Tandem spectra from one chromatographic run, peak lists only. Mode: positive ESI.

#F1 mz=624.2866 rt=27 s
high	622.029
mid	120.082, 166.087
low	143.071, 477.988, 540.007

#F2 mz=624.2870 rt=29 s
high	622.029
mid	166.087
low	120.082, 143.071, 477.990, 540.006

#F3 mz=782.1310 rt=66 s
high	144.082
mid	161.108, 622.030
low	145.085

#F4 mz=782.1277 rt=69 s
high	144.082
mid	161.108
low	145.085, 622.031

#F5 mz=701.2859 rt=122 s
high	701.284
low	644.010

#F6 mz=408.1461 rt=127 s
high	191.105
low	96.081, 141.102, 147.059, 166.084, 192.109, 200.140, 211.063, 265.114, 283.135, 408.147

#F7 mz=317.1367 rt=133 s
high	189.089
mid	151.073
low	152.077, 190.091, 261.111

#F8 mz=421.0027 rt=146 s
high	118.087, 221.019, 238.985, 240.982, 419.005, 421.000
mid	189.090, 223.018
low	84.043, 110.072, 127.040, 136.077, 145.003, 156.076, 165.055, 191.105, 215.142, 222.026, 242.981, 323.145, 418.221

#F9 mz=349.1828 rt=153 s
high	349.184
low	84.084, 110.068, 120.083, 129.102, 130.090, 136.078, 138.060, 149.111, 170.065, 175.083, 177.081, 178.053, 197.083, 229.089, 242.145, 254.082, 258.115, 330.173

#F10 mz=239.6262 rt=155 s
high	150.065, 182.104, 191.105
mid	127.064, 134.047, 140.057, 152.057, 164.093, 165.077, 174.079, 175.072, 192.090
low	84.082, 105.046, 109.051, 112.062, 123.032, 125.047, 126.055, 135.033, 140.080, 141.065, 147.068, 148.056, 149.083, 163.068, 176.074, 189.091

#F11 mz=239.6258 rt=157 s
high	182.105, 191.104
mid	109.051, 134.048, 140.058, 144.082, 150.065, 152.057, 165.077, 174.077, 175.072, 192.104
low	107.035, 122.074, 123.055, 126.056, 127.063, 135.028, 135.062, 141.065, 147.069, 149.081, 151.075, 163.082, 166.074, 183.110, 192.088, 193.094

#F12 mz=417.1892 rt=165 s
high	191.105, 301.141
mid	217.121
low	192.108, 218.123, 241.121, 302.144, 327.157, 399.178

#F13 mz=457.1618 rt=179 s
high	191.105
low	150.065, 161.024, 163.021, 189.020, 192.108

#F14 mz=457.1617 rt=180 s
high	191.105
mid	161.024
low	150.066, 174.079, 189.017, 192.108, 228.136

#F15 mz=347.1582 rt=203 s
high	204.063, 347.157
low	84.081, 120.081, 136.075, 145.018, 148.074, 164.071, 178.084, 180.103, 181.107, 186.091, 192.034, 192.109, 205.067, 207.045, 283.104, 329.144, 345.112

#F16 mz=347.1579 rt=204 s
high	204.064, 347.157
mid	180.101
low	84.082, 120.082, 124.077, 130.086, 138.092, 148.075, 168.061, 169.098, 175.078, 186.092, 196.100, 199.085, 205.055, 218.091, 222.131, 224.112, 225.102, 242.121, 260.113, 283.093, 285.130, 309.100, 329.107

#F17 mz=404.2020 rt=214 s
high	404.200
mid	180.104, 391.196
low	86.098, 99.044, 110.071, 111.044, 120.083, 124.077, 133.064, 133.096, 136.076, 161.064, 166.088, 206.082, 206.120, 263.172, 271.096, 279.133, 287.147, 303.140, 305.158, 347.164, 349.182, 375.197, 376.167, 393.213, 402.259

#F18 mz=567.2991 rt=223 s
high	567.296
mid	564.288
low	89.059, 120.081, 129.102, 133.085, 136.076, 155.069, 166.089, 173.079, 177.114, 180.102, 181.105, 217.104, 243.119, 261.132, 271.143, 272.145, 303.171, 305.156, 349.178, 371.167, 393.207, 437.230, 542.276, 564.788, 565.288, 565.787

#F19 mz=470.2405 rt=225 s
high	347.171, 470.240
mid	156.078, 180.103
low	89.060, 110.071, 124.076, 164.072, 166.087, 168.079, 174.088, 181.105, 182.092, 191.106, 202.086, 244.095, 288.117, 301.161, 327.174, 331.165, 345.142, 348.174, 349.176, 391.186, 450.291, 467.233, 468.222, 468.303

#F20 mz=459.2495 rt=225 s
high	180.102
low	89.060, 120.080, 124.076, 133.067, 157.061, 181.105, 185.167, 331.165, 414.294

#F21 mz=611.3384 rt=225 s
high	611.333
mid	343.164, 344.173, 345.181, 470.263, 486.258, 609.324
low	129.103, 133.086, 166.086, 180.103, 191.104, 301.140, 302.141, 316.179, 346.182, 393.208, 466.235, 468.245, 469.253, 471.265, 472.268, 481.260, 484.242, 487.260, 591.318, 608.315, 608.816

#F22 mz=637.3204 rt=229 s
high	344.172
mid	343.165, 345.176, 469.256, 637.320
low	470.259, 512.237, 513.241

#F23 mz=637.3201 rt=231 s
high	344.172
mid	343.165, 345.176, 469.255, 633.837, 634.338, 637.319
low	299.175, 470.258, 512.237, 634.839

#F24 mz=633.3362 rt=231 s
high	633.334
mid	344.172
low	89.060, 133.086, 177.113, 180.102, 217.102, 261.131, 299.175, 305.156, 343.164, 345.175, 349.182, 386.207, 393.207, 437.235, 438.237, 469.256, 470.260, 481.260, 512.238, 630.326, 630.829, 631.328

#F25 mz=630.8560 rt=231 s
high	133.086, 437.234
mid	89.060, 155.070, 177.111, 180.103, 217.106, 261.131, 305.154, 349.183, 386.206, 393.209, 481.261, 525.289
low	111.044, 120.080, 173.078, 175.097, 229.153, 239.146, 287.147, 299.177, 343.163, 438.238, 482.258, 569.311, 608.315, 609.310

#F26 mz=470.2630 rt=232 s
high	345.180
mid	166.086, 346.184, 470.263
low	110.071, 126.092, 156.077, 180.102, 285.160, 344.172, 468.305

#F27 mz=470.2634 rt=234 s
high	345.180, 470.263
mid	156.077, 166.086, 346.184, 468.305
low	110.071, 120.081, 126.091, 178.088, 180.103, 285.160, 301.153, 344.172, 346.127, 422.298

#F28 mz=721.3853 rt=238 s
high	472.206, 473.213, 721.386
mid	597.290, 598.295
low	89.059, 133.086, 177.113, 180.102, 474.216, 475.217, 481.261, 595.274, 596.279, 599.300, 718.377, 718.880, 719.377

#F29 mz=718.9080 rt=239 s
high	472.206, 473.213
mid	133.086, 474.218, 597.287, 598.295
low	89.060, 177.112, 180.102, 305.156, 349.185, 393.210, 437.235, 481.259, 525.290, 599.304

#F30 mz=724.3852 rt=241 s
high	599.305, 724.386
mid	474.222, 600.306, 721.387, 721.886, 722.378
low	89.060, 133.086, 177.113, 180.100, 307.133, 472.210, 473.214, 475.225, 598.235, 598.292, 601.311, 722.314

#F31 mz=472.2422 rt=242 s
high	180.102
mid	303.169, 347.158
low	168.066, 181.105, 348.161

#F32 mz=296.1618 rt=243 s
high	124.076, 164.071, 285.160
mid	110.061, 125.083, 136.076, 211.123, 212.130, 225.139, 269.131, 270.136, 271.143, 283.145, 286.162
low	81.058, 83.085, 96.080, 106.066, 120.081, 126.091, 170.078, 180.102, 213.135, 224.132, 226.142, 272.150, 282.136, 284.151

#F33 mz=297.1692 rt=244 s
high	285.159
mid	83.086, 110.060, 124.075, 126.091, 136.076, 164.071, 211.123, 212.131, 225.139, 270.135, 271.143, 283.143, 286.161
low	81.057, 96.081, 120.081, 125.083, 166.085, 180.101, 197.105, 213.136, 224.132, 226.144, 239.153, 269.128, 272.146, 284.150

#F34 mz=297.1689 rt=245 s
high	285.159
mid	83.085, 110.060, 124.076, 126.091, 136.075, 164.070, 180.101, 211.123, 212.130, 225.138, 269.129, 270.134, 271.143, 286.161
low	96.080, 106.065, 125.083, 162.090, 166.087, 197.105, 210.114, 224.129, 226.142, 239.152, 272.147, 283.143, 284.149

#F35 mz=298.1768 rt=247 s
high	83.085, 126.092, 166.086, 285.159
mid	124.077, 152.072, 164.071, 178.085, 180.101, 211.122, 212.131, 213.137, 225.139, 226.146, 270.136, 271.144, 272.150, 286.162
low	96.080, 134.096, 136.074, 160.075, 198.116, 227.152, 269.129, 273.154, 283.141, 284.152

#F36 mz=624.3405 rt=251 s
high	622.025
low	344.172, 466.231, 467.235, 468.247, 477.985, 540.003, 593.330

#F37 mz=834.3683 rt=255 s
high	180.102
mid	530.192
low	181.105, 305.184, 531.194

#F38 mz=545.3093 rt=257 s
high	421.234
mid	271.143, 297.158, 298.164, 406.210, 419.217, 420.226, 422.236, 545.308
low	126.091, 180.103, 272.147, 301.155, 404.196, 405.205, 407.213, 423.241, 543.293

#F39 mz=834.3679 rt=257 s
high	180.102
mid	530.192
low	120.082, 126.091, 181.104, 303.170, 305.184, 306.187, 531.193, 832.121, 832.450, 832.798

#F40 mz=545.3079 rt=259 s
high	421.233, 422.239
mid	180.101, 271.144, 297.157, 298.166, 406.213, 419.218, 420.226, 545.308
low	84.081, 126.091, 136.077, 156.076, 166.087, 168.101, 191.103, 194.119, 217.130, 255.119, 255.153, 272.149, 299.168, 301.157, 405.207, 418.213, 423.248, 543.291

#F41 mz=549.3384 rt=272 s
high	299.174, 300.181
mid	301.186, 424.256, 425.263, 549.338
low	422.241, 423.248, 426.270, 547.323

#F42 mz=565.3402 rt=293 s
high	180.103
mid	303.171
low	124.077, 138.092, 181.106, 273.160, 304.174, 440.255, 441.259, 563.355

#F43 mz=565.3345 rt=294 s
high	180.103
mid	124.077, 181.105, 303.172
low	304.175, 317.185, 440.256, 441.256, 563.358

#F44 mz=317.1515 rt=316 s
high	180.102
mid	181.105, 204.034
low	96.082, 120.081, 121.088, 138.092, 162.091, 178.050, 205.036, 206.048, 218.192, 222.047, 224.058, 240.055, 242.070

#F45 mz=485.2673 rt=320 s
high	162.113
low	163.116, 250.103, 310.123, 324.163, 352.170, 378.151, 426.194

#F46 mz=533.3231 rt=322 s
high	311.222, 533.322
mid	85.029, 209.190, 288.199, 380.203, 396.234, 406.182
low	130.049, 130.086, 144.102, 210.193, 227.200, 238.105, 250.103, 271.173, 289.201, 292.149, 312.225, 318.164, 336.177, 338.154, 381.204, 386.238, 397.235, 407.183, 422.211, 531.328

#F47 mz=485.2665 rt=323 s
high	162.113
mid	310.124, 352.171, 378.149
low	161.131, 163.115, 250.103, 251.108, 311.125, 324.162, 353.173, 426.195

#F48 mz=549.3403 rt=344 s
high	136.112, 180.102
mid	124.077, 259.181, 299.175, 300.181, 303.171, 424.264, 547.358
low	93.069, 95.086, 135.118, 137.115, 151.110, 164.072, 166.086, 181.109, 249.163, 260.184, 304.176, 308.143, 396.233, 423.247, 425.256, 461.294, 546.339

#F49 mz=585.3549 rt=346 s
high	582.243
mid	583.243, 585.354
low	85.029, 130.050, 363.253, 489.185, 520.243

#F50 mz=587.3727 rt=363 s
high	454.237
mid	250.103, 292.148, 394.181, 436.227, 455.242, 480.219, 587.370
low	85.028, 137.060, 144.101, 251.107, 276.119, 293.150, 294.160, 301.156, 318.168, 365.268, 376.172, 377.176, 418.213, 481.221, 558.015

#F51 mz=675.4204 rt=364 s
high	191.105, 301.141, 675.420
mid	302.145
low	192.107, 657.405

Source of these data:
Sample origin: Homo sapiens
Mass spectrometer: maXis
Study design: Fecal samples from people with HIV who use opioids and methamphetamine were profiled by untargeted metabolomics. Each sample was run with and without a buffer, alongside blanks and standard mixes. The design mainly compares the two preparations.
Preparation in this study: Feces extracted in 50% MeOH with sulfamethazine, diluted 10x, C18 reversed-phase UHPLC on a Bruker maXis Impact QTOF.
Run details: material: feces; treatment: no buffer; extract: 50% methanol; clinical group: HIV infection with opioid and methamphetamine addiction; method: C18 RP-UHPLC, Bruker maXis Impact
Title: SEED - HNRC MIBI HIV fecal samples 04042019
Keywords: CMI, SEED, HIV, fecal, Human
